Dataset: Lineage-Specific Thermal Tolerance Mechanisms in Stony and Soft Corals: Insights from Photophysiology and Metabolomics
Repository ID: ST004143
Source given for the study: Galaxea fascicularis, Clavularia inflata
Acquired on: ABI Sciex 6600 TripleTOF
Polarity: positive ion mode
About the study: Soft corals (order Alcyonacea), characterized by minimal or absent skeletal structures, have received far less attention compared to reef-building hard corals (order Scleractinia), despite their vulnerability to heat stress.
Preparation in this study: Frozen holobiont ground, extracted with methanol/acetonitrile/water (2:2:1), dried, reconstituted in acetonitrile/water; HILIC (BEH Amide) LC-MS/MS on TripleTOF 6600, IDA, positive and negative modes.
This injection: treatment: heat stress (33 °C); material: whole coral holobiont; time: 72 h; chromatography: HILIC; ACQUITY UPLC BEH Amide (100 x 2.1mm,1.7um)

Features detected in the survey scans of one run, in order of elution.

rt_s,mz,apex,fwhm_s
113,216.124,1.3e6,77
113,147.117,1.3e6,7
113,554.333,1.2e6,4
113,811.642,1.1e6,6
113,522.379,1.0e6,17
113,769.557,1.0e6,17
113,106.065,8.3e5,10
114,215.179,1.2e7,6
114,535.288,9.7e6,6
114,241.195,8.3e6,6
114,746.568,7.1e6,18
114,331.227,6.9e6,7
114,493.280,6.5e6,7
114,152.071,5.6e6,6
114,91.054,5.3e6,7
114,353.270,5.3e6,8
114,282.279,5.1e6,4
114,549.246,4.8e6,6
114,105.070,4.7e6,5
114,775.597,4.7e6,24
114,175.148,4.5e6,7
114,213.164,3.6e6,7
114,159.117,3.5e6,7
114,171.117,2.8e6,7
114,145.101,2.6e6,5
114,119.086,2.3e6,8
114,185.133,2.1e6,7
114,511.290,2.0e6,7
114,95.086,2.0e6,7
114,140.071,2.0e6,7
114,84.621,2.0e6,22
114,169.101,2.0e6,6
114,794.650,1.9e6,5
114,555.329,1.9e6,5
114,157.101,1.8e6,5
114,197.132,1.7e6,5
114,163.148,1.7e6,7
114,187.112,1.6e6,5
114,183.117,1.6e6,8
114,773.624,1.3e6,39
114,175.112,1.2e6,7
114,173.096,1.1e6,3
114,267.159,1.0e6,4
114,217.195,9.4e5,4
115,530.333,1.2e7,7
115,780.634,3.5e6,6
115,551.261,2.1e6,7
115,124.076,2.1e6,7
115,544.348,1.7e6,4
115,160.097,1.7e6,7
115,107.086,1.4e6,6
115,75.055,1.2e6,55
115,130.050,3.2e6,6
115,784.622,3.1e6,3
115,416.279,2.6e6,5
115,730.344,2.6e6,3
115,321.242,2.2e6,5
115,590.463,2.1e6,5
115,799.596,1.7e6,33
115,806.620,1.5e6,16
115,470.326,1.4e6,3
115,744.553,1.4e6,17
115,590.550,1.3e6,7
115,750.586,1.1e6,5
115,791.623,1.0e6,16
115,149.107,9.9e5,5
115,764.601,9.8e5,9
116,604.566,6.5e6,7
116,586.556,4.9e6,7
116,747.572,3.1e6,16
116,875.684,2.6e6,8
116,612.445,1.9e6,7
116,405.213,1.8e6,16
116,618.583,1.6e6,5
116,794.568,1.1e6,36
117,842.589,1.1e7,15
117,339.253,4.0e6,3
117,981.655,2.3e6,11
117,979.638,2.3e6,9
117,578.453,1.6e6,7
117,476.306,1.1e6,6
117,957.655,1.2e7,9
117,199.078,6.1e6,3
117,752.604,5.0e6,9
117,983.672,4.2e6,11
117,748.574,3.1e6,13
117,730.537,2.2e6,13
117,1009.687,1.8e6,7
117,941.663,1.1e6,3
117,797.673,1.1e6,9
118,323.149,2.1e6,9
118,876.688,1.5e6,11
118,1007.671,1.5e6,9
118,939.548,1.3e6,5
119,256.132,1.0e7,7
119,609.250,9.0e6,6
119,993.693,5.9e6,11
119,843.593,5.8e6,15
119,806.322,3.7e6,6
119,965.662,2.9e6,9
119,795.502,2.7e6,5
119,85.089,2.1e6,7
119,738.588,2.0e6,5
119,929.624,1.9e6,8
119,496.363,1.9e6,13
119,433.108,1.7e6,8
119,276.268,1.6e6,9
119,709.339,1.6e6,5
119,285.242,1.6e6,5
119,953.625,1.4e6,9
119,592.224,1.4e6,6
119,359.266,1.1e6,5
119,574.396,1.1e6,33
119,184.079,8.9e5,3
119,512.267,4.5e6,6
119,906.410,4.4e6,4
119,84.081,3.2e6,73
119,997.676,2.6e6,6
119,773.518,1.4e6,3
119,184.108,1.3e6,6
119,145.069,1.3e6,7
119,759.624,1.3e6,3
119,324.145,1.3e6,7
119,1003.634,1.3e6,9
119,746.492,1.1e6,4
119,789.296,1.0e6,4
119,295.143,1.0e6,5
119,225.114,9.3e5,4
120,562.431,9.2e6,6
120,242.117,8.3e6,9
120,760.651,1.9e6,8
120,206.091,1.7e6,9
120,547.234,1.5e6,5
120,145.076,9.1e5,6
120,903.716,8.8e5,6
121,401.159,1.2e7,7
121,198.089,1.0e7,8
121,584.413,9.6e6,5
121,734.568,6.3e6,20
121,877.698,2.5e6,10
121,474.379,2.4e6,11
121,419.128,2.3e6,3
121,127.039,2.3e6,8
121,333.159,2.3e6,8
121,892.630,2.1e6,12
121,257.128,1.6e6,7
121,81.034,1.1e6,5
121,957.548,1.1e6,7
121,829.573,8.5e5,8
121,96.044,1.0e7,10
121,767.470,5.9e6,7
121,98.060,4.8e6,9
121,184.046,3.3e6,9
121,277.227,3.0e6,3
121,389.352,3.0e6,5
121,630.180,2.2e6,7
121,357.132,2.1e6,6
121,101.116,1.8e6,9
121,163.123,1.2e6,11
121,156.049,1.1e6,3
122,168.066,1.3e7,9
122,398.327,8.9e6,5
122,586.371,6.2e6,5
122,530.493,2.8e6,5
122,745.487,2.7e6,6
122,97.029,1.8e6,11
122,995.696,1.4e6,10
122,75.055,9.5e5,11
123,760.641,2.4e6,17
123,109.028,1.9e6,11
123,893.633,1.4e6,12
123,720.553,1.4e6,15
123,706.537,4.6e6,12
123,735.572,2.7e6,18
123,81.045,1.8e6,44
123,704.522,1.5e6,8
123,176.035,9.5e5,4
123,153.113,9.2e5,5
124,696.542,7.9e6,5
124,534.400,5.5e6,4
124,534.488,2.8e6,5
124,516.477,1.8e6,4
124,115.050,9.2e5,5
124,124.087,1.2e7,25
124,732.614,1.1e7,16
124,556.382,7.4e6,5
124,814.590,4.1e6,14
124,290.269,4.0e6,24
124,158.071,1.6e6,18
124,173.107,1.2e6,7
124,520.333,1.0e6,5
125,98.071,9.2e6,57
125,778.596,5.4e6,11
125,542.367,3.9e6,5
125,135.067,3.4e6,101
125,910.642,2.4e6,11
125,860.600,1.7e6,28
125,188.118,1.4e6,20
125,190.134,1.1e6,19
125,390.264,8.9e5,5
126,756.617,3.4e6,14
126,817.602,3.2e6,20
126,520.384,3.2e6,5
126,175.123,1.1e6,14
126,184.087,9.7e5,11
126,768.554,9.2e5,4
126,776.580,1.1e7,11
126,826.594,7.0e6,14
126,758.632,3.8e6,14
126,375.260,1.5e6,12
126,84.064,1.0e6,7
126,225.113,9.0e5,7
127,814.624,3.8e6,4
127,88.514,3.5e6,11
127,448.342,3.5e6,13
127,830.620,3.4e6,14
127,946.551,2.1e6,13
127,911.644,1.6e6,11
127,950.581,1.6e6,14
127,949.570,1.5e6,15
127,678.507,1.1e6,6
127,738.661,1.0e6,24
127,127.061,8.4e5,9
128,752.588,3.7e6,9
128,779.601,2.7e6,8
128,780.615,2.5e6,9
128,363.251,2.0e6,11
128,78.287,1.5e6,12
128,576.390,1.2e6,7
128,506.311,1.0e6,6
128,122.081,9.7e5,7
128,718.598,7.2e6,13
128,774.561,5.0e6,10
128,827.597,3.8e6,16
128,972.568,3.3e6,11
128,180.113,1.4e6,15
128,146.071,1.2e6,5
128,446.326,1.2e6,11
128,97.068,1.1e6,9
128,118.086,1.1e6,5
128,848.588,1.1e6,4
129,948.567,2.9e6,14
129,345.206,2.2e6,7
129,347.221,2.1e6,16
129,856.608,1.9e6,3
129,798.562,1.8e6,13
129,740.586,1.6e6,8
129,206.154,1.6e6,17
129,88.076,1.3e6,20
129,207.124,1.2e6,12
129,191.154,1.2e6,13
129,291.272,9.3e5,7
130,452.247,3.1e6,3
130,74.287,2.0e6,5
130,759.634,1.8e6,15
130,159.067,1.6e6,65
130,947.555,1.4e6,12
130,635.466,1.2e6,6
130,112.051,1.1e6,11
130,850.592,1.1e6,14
130,152.118,1.1e6,15
130,103.050,1.0e6,9
130,200.118,9.3e5,6
130,130.061,8.6e5,8
130,730.599,1.0e7,18
130,690.566,9.6e6,14
130,728.582,8.0e6,15
130,750.569,3.6e6,9
130,734.627,2.9e6,12
130,846.583,2.0e6,12
130,138.066,1.8e6,98
130,721.617,1.8e6,14
130,738.570,1.5e6,7
130,149.107,1.1e6,14
130,76.954,8.6e5,7
130,78.063,8.6e5,7
131,224.164,1.2e7,14
131,676.551,1.2e7,13
131,714.567,7.6e6,11
131,830.592,5.6e6,3
131,722.629,3.5e6,16
131,607.183,2.4e6,13
131,992.593,1.1e6,9
131,177.088,8.5e5,8
132,833.572,1.1e7,4
132,754.601,3.5e6,12
132,359.266,1.1e7,3
132,297.185,8.2e6,3
132,831.554,4.5e6,4
132,155.082,3.5e6,24
132,720.614,3.3e6,15
132,724.552,3.0e6,9
132,130.159,2.2e6,8
132,722.537,1.5e6,8
132,380.280,1.3e6,18
132,75.956,9.6e5,7
133,939.548,5.3e6,3
133,174.022,4.1e6,5
133,804.583,2.2e6,4
133,608.185,1.5e6,11
133,152.082,1.5e6,108
133,712.637,1.3e6,15
133,736.644,1.2e6,15
133,75.397,1.1e6,9
133,821.624,1.0e6,6
134,89.068,4.2e6,4
134,698.621,2.0e6,15
134,198.124,1.7e6,9
134,75.621,1.2e6,9
134,165.077,1.1e6,16
134,203.129,9.6e5,18
134,73.839,9.1e5,7
134,955.543,1.0e7,4
134,304.300,4.8e6,3
134,710.534,3.5e6,9
134,708.519,2.0e6,8
134,692.547,1.7e6,17
134,72.282,1.1e6,6
135,688.551,8.4e6,11
135,712.551,8.3e6,7
135,756.584,8.2e6,3
135,648.520,8.0e6,10
135,662.536,6.1e6,10
135,954.681,4.8e6,3
135,72.730,4.7e6,4
135,696.520,3.3e6,8
135,312.362,3.3e6,3
135,686.535,3.2e6,9
135,74.287,3.2e6,9
135,150.077,2.5e6,9
135,584.562,2.3e6,3
135,774.630,1.5e6,11
135,177.066,1.1e6,15
135,201.088,1.0e6,5
135,147.067,9.3e5,5
136,844.605,7.8e6,12
136,677.555,5.7e6,12
136,226.108,4.0e6,13
136,460.342,2.8e6,2
136,688.492,2.7e6,7
136,194.081,2.7e6,14
136,74.063,1.7e6,11
136,800.700,1.6e6,6
136,140.082,1.6e6,21
136,74.399,1.3e6,9
136,126.066,1.3e6,40
136,101.035,1.3e6,11
136,101.107,1.1e6,15
136,208.097,8.2e5,8
136,732.576,7.9e6,3
136,200.053,2.4e6,9
136,643.560,1.7e6,11
136,764.638,1.5e6,7
136,1088.597,1.1e6,8
136,802.650,1.0e6,5
137,730.561,7.3e6,3
137,684.520,4.1e6,9
137,734.591,4.0e6,5
137,71.173,3.9e6,8
137,230.248,2.9e6,7
137,660.520,2.7e6,9
137,72.841,2.2e6,9
137,762.625,2.2e6,8
137,522.379,2.1e6,8
137,72.506,2.0e6,10
137,736.571,1.7e6,10
137,71.284,1.6e6,9
137,768.628,1.3e6,7
138,622.504,8.4e6,7
138,674.535,8.2e6,8
138,634.504,2.4e6,9
138,620.488,2.3e6,7
138,750.621,2.0e6,14
138,182.190,1.7e6,6
138,154.061,1.4e6,102
138,686.475,1.3e6,4
138,737.612,1.2e6,4
138,71.060,1.2e6,7
138,112.051,1.0e6,6
138,776.641,7.3e6,8
138,706.561,6.4e6,4
138,710.592,5.1e6,5
138,256.300,3.9e6,3
138,70.949,2.3e6,7
138,678.470,2.0e6,6
138,908.697,1.7e6,4
138,548.394,1.2e6,7
138,646.505,1.1e6,12
139,96.954,6.6e6,3
139,708.576,5.1e6,5
139,888.597,5.1e6,4
139,88.625,4.6e6,11
139,915.606,3.0e6,3
139,914.600,2.9e6,3
139,894.586,2.9e6,3
139,712.606,2.4e6,6
139,150.055,1.8e6,14
139,763.628,1.6e6,5
139,139.087,1.2e6,3
139,162.066,9.4e5,6
